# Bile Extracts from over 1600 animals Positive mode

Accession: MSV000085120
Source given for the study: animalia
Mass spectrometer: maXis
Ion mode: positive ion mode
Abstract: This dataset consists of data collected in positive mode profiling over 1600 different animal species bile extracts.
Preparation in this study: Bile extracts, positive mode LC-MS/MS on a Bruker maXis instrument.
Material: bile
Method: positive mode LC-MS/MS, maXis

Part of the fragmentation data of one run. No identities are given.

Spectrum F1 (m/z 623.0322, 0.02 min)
strong (>30%): 623.031 558.016 540.007 477.990
medium (5-30%): 541.005 475.996 457.987 455.987 415.971 413.977 393.969 351.959 331.954 290.929 289.943
weak (<5%): 559.006 494.010 478.981 395.968 373.967 353.953 352.944 333.952 329.958 287.950 274.936 269.943 125.992

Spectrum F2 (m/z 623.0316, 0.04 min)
strong (>30%): 623.033 558.020 540.007 477.988 393.971
medium (5-30%): 541.010 478.985 475.992 457.986 455.987 415.970 413.978 353.955 351.961 331.954 289.947 287.948 248.982
weak (<5%): 559.023 416.964 395.966 373.970 333.946 311.948 291.940 290.929 269.933 245.941

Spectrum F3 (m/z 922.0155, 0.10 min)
strong (>30%): 922.019
medium (5-30%): 677.978
weak (<5%): 789.972 349.041

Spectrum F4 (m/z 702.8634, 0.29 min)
strong (>30%): 226.951
medium (5-30%): 430.916 362.925 158.964
weak (<5%): 294.938 227.956

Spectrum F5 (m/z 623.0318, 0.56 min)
strong (>30%): 623.031 558.014 540.007 477.988
medium (5-30%): 541.017 475.990 455.986 415.971 413.977 393.971 353.951 351.957 331.958 290.929 289.936 125.993
weak (<5%): 559.021 477.928 457.979 456.961 416.958 373.968 329.963 292.922 291.931 287.937 269.934 267.937

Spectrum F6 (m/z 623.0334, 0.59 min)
strong (>30%): 623.029 558.017 540.006 477.986
medium (5-30%): 541.000 478.982 475.994 457.984 455.981 415.971 413.970 393.968 373.970 354.938 353.959 351.961 333.944 331.952 290.923 289.940 287.946 208.961
weak (<5%): 495.991 414.964 395.970 311.937 269.938 125.984

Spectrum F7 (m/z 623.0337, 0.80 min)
strong (>30%): 623.034 558.017 540.006 477.986
medium (5-30%): 541.010 478.987 475.994 457.990 455.986 415.974 413.972 395.971 393.969 373.962 351.959 331.957 291.940 290.925 289.942 287.947
weak (<5%): 559.004 416.961 391.979 353.959 333.943 309.954 269.936 125.994

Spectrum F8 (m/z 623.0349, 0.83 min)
strong (>30%): 623.033 558.014 540.006 477.992
medium (5-30%): 541.004 478.977 475.992 457.984 455.986 415.974 413.977 393.970 373.961 351.962 333.951 331.953 329.961 291.938 290.929 289.939 287.952 269.941
weak (<5%): 559.014 353.958 349.962 274.934 245.935 125.992

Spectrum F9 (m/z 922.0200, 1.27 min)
strong (>30%): 922.008
medium (5-30%): 789.994 302.149 164.921
weak (<5%): 476.189 301.130 267.078 99.050

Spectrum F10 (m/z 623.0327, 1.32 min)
strong (>30%): 623.034 558.016 540.007 477.989
medium (5-30%): 541.002 478.982 475.993 457.981 455.987 415.968 413.978 393.970 373.966 351.958 331.956 290.929 289.944
weak (<5%): 395.964 353.957 352.948 333.945 329.961 291.944 287.951 269.939 247.931 204.980 125.992

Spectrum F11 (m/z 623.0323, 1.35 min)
strong (>30%): 623.035 558.020 540.007 477.988
medium (5-30%): 541.013 475.995 457.985 455.986 415.974 413.978 395.968 393.970 351.963 331.954 291.936 290.929 289.944
weak (<5%): 559.020 478.988 411.980 373.964 353.956 333.948 329.960 287.948 269.939 267.943 125.992

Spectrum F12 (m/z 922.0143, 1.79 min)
strong (>30%): 922.014
medium (5-30%): 677.927 297.038
weak (<5%): 450.973

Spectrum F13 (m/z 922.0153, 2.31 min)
strong (>30%): 922.017
medium (5-30%): 279.143 279.115
weak (<5%): 476.083 313.076 301.121 251.135 121.025

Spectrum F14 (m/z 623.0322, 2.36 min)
strong (>30%): 623.031 558.017 540.006 477.990
medium (5-30%): 559.021 541.008 475.995 457.984 455.985 415.972 413.975 395.971 393.969 351.961 331.953 291.938 290.930 289.942 287.948 269.939
weak (<5%): 478.987 391.979 373.963 353.957 352.944 329.965 309.951 267.940

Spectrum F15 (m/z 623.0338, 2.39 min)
strong (>30%): 623.033 558.018 540.006 477.989
medium (5-30%): 541.007 475.993 457.982 455.989 415.974 413.975 393.972 353.958 351.961 331.951 329.956 289.944 125.991
weak (<5%): 478.988 395.969 373.962 371.971 333.948 311.950 291.940 290.930 287.947 274.930 267.942

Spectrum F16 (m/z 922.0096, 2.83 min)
strong (>30%): 922.010
medium (5-30%): 456.120 301.082 301.041
weak (<5%): 789.898 693.238 443.249 367.156 177.084 137.049

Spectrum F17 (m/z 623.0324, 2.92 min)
strong (>30%): 623.034 558.013 540.008 477.992
medium (5-30%): 541.010 539.900 475.994 457.982 455.989 415.974 413.975 393.971 373.961 351.957 331.959 289.944
weak (<5%): 478.981 395.971 391.976 353.959 352.945 333.950 329.953 309.947 291.936 290.932 287.949 269.939

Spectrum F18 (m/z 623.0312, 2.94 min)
strong (>30%): 623.033 558.018 540.005 477.989
medium (5-30%): 541.008 478.983 475.990 457.980 455.988 415.973 413.978 395.964 393.970 373.963 353.951 351.959 331.951 329.960 289.940 287.952 269.938 125.991
weak (<5%): 602.031 559.023 411.986 333.944 291.939 245.941

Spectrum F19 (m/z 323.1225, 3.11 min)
strong (>30%): 323.126
medium (5-30%): 287.150 287.123 267.179 263.133 259.163 257.150 239.172 227.147 213.139 209.134 207.125 203.086 197.049 191.116 191.089 187.148 186.102 183.110 171.081 163.076 161.094 145.102 144.081 143.092 135.034 129.073 97.067

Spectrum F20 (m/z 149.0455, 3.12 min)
strong (>30%): 133.012

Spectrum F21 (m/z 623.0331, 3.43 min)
strong (>30%): 623.033 558.018 540.006 477.989
medium (5-30%): 559.021 541.011 475.993 457.984 455.987 415.974 413.978 393.971 351.960 331.955 290.930 289.946 125.991
weak (<5%): 478.975 416.955 411.984 353.956 352.947 311.943 291.943 287.948 269.939 245.938 204.975

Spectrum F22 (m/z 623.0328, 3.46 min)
strong (>30%): 623.034 558.017 540.006 477.990
medium (5-30%): 559.007 541.006 475.993 457.977 455.989 415.972 413.977 395.966 393.971 373.965 353.958 351.959 333.944 331.955 290.931 289.944
weak (<5%): 478.990 411.981 352.947 349.970 329.960 287.948 269.940 245.941

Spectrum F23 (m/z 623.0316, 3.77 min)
strong (>30%): 623.032 558.015 540.006 477.990
medium (5-30%): 541.004 475.992 457.986 455.988 415.972 413.977 393.968 373.963 351.959 331.953 290.930 289.941
weak (<5%): 559.023 478.988 395.970 391.975 353.956 349.963 333.949 329.959 311.949 292.922 291.941 269.941

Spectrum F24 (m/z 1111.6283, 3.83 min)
strong (>30%): 434.335 433.330 415.320
medium (5-30%): 527.300 514.291 513.287 509.294 497.293 469.353 452.343 451.338 447.345 435.340 430.339 429.336 416.320 411.325 397.308
weak (<5%): 933.701 915.691 531.299 528.308 495.273 470.355 445.330 427.318 417.324 398.312

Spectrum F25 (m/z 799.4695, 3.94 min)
strong (>30%): 497.291 417.335 399.324
medium (5-30%): 498.295 479.282 453.356 435.346 418.338 400.329 381.313
weak (<5%): 515.304 499.292 419.341

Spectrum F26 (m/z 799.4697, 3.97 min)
strong (>30%): 497.291 418.338 417.335 399.324
medium (5-30%): 498.295 479.281 453.355 435.345 419.342 400.328 381.314
weak (<5%): 515.302 499.292

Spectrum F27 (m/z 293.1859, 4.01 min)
strong (>30%): 190.123 140.109
medium (5-30%): 293.183 191.124 158.118 157.134 120.083 98.062
weak (<5%): 275.170 159.118 148.080 141.107 136.075

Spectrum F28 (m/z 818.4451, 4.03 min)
strong (>30%): 497.290 418.337 417.334 399.324
medium (5-30%): 589.273 499.290 498.295 480.287 479.283 461.271 400.327 381.312
weak (<5%): 419.348 382.315 363.302 253.194

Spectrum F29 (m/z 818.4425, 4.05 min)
strong (>30%): 497.291 417.335 399.324
medium (5-30%): 589.273 499.297 498.295 480.287 479.280 461.265 418.339 400.329 382.317 381.314
weak (<5%): 481.286 419.339

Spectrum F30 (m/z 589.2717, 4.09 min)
strong (>30%): 589.272
medium (5-30%): 572.261 571.262 553.246 399.318
weak (<5%): 587.211 574.275 573.264 571.155 554.248 535.232 517.235 509.313 491.293 489.257 455.285 417.328 399.268 381.307 363.295 287.199 271.244 271.199 267.212 239.180 231.180 173.104 107.091
